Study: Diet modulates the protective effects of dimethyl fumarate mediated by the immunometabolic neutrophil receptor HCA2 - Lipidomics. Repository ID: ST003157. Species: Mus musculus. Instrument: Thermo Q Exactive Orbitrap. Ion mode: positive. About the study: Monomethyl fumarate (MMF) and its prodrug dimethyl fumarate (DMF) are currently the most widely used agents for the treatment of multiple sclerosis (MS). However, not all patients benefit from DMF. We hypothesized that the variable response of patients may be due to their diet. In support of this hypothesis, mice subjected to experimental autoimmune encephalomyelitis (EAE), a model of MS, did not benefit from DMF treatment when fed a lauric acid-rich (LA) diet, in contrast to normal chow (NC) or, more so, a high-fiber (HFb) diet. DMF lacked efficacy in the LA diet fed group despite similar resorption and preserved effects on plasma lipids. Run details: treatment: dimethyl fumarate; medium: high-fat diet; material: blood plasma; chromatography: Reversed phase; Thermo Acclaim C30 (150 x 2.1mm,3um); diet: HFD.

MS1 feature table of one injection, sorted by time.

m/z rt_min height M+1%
795.637 14.22 3.1e6 47
506.530 14.22 2.7e6 35
786.638 14.22 4.3e5 41
719.559 14.22 3.6e5 50
528.512 14.22 3.0e5 35
809.679 14.22 2.3e5 66
804.591 14.26 6.4e6 53
864.649 14.26 2.9e6 60
824.616 14.26 1.9e6 46
848.557 14.26 1.1e6 51
825.686 14.26 8.5e5 58
916.543 14.26 4.6e5 52
886.631 14.26 4.1e5 65
664.575 14.26 2.1e5 -
1052.518 14.26 1.9e5 53
892.602 14.30 5.5e5 52
984.530 14.30 3.8e5 52
1171.782 14.30 3.2e5 82
1149.799 14.30 2.6e5 62
870.635 14.32 1.6e6 59
888.645 14.32 1.5e6 -
862.593 14.32 6.9e5 38
884.575 14.32 5.7e5 48
956.634 14.32 4.2e5 -
938.623 14.32 3.1e5 51
952.563 14.32 2.2e5 -
1020.550 14.32 2.1e5 51
848.652 14.35 1.1e7 55
818.645 14.35 1.5e6 51
876.683 14.35 1.1e6 57
831.695 14.35 8.3e5 51
840.611 14.35 6.8e5 51
857.638 14.35 6.5e5 51
968.711 14.35 5.9e5 72
878.660 14.35 4.7e5 60
806.643 14.35 2.4e5 -
828.692 14.40 1.2e6 -
666.639 14.40 1.1e6 47
874.265 14.40 6.5e5 -
900.683 14.40 5.6e5 63
873.266 14.40 5.5e5 -
1181.824 14.40 4.9e5 55
778.656 14.40 4.7e5 46
936.703 14.40 4.1e5 -
804.669 14.40 3.9e5 -
256.300 14.40 3.6e5 15
1203.806 14.40 2.9e5 90
796.668 14.40 1.9e5 -
616.602 14.40 1.9e5 -
822.636 14.45 1.1e7 53
641.587 14.45 3.0e6 49
826.571 14.45 1.7e6 53
844.618 14.45 1.1e6 60
548.469 14.45 1.0e6 42
894.557 14.45 5.7e5 52
962.544 14.45 5.3e5 -
912.606 14.45 3.1e5 75
712.489 14.45 2.1e5 -
782.605 14.50 1.0e7 54
569.432 14.50 9.4e6 40
1078.973 14.50 8.4e6 77
531.477 14.50 8.1e6 36
1083.929 14.50 4.4e6 77
576.534 14.50 3.5e6 38
591.495 14.50 3.5e6 36
535.472 14.50 8.0e5 41
492.441 14.50 7.9e5 46
479.409 14.50 6.8e5 -
832.621 14.50 5.4e5 -
1099.902 14.50 5.1e5 79
744.590 14.50 4.5e5 -
401.341 14.50 4.2e5 -
756.590 14.50 4.1e5 53
704.558 14.50 2.8e5 -
1098.518 14.50 2.6e5 -
690.508 14.50 2.5e5 54
1161.588 14.50 2.2e5 -
607.390 14.50 2.1e5 -
748.621 14.56 6.9e6 46
889.642 14.56 1.2e6 49
752.639 14.56 6.7e5 47
793.634 14.56 6.0e5 -
957.629 14.56 5.4e5 60
685.551 14.56 5.3e5 -
622.612 14.56 4.5e5 -
664.457 14.56 3.9e5 25
1025.615 14.56 3.8e5 48
1093.601 14.56 2.7e5 -
590.586 14.56 2.6e5 -
768.554 14.56 2.1e5 -
906.627 14.56 2.0e5 58
986.721 14.61 1.1e7 67
577.518 14.61 1.0e7 42
612.556 14.61 6.4e6 44
821.650 14.61 5.2e6 -
1147.981 14.61 2.4e6 84
730.574 14.61 2.1e6 49
640.623 14.61 1.2e6 51
1008.702 14.61 1.1e6 53
627.534 14.61 7.8e5 -
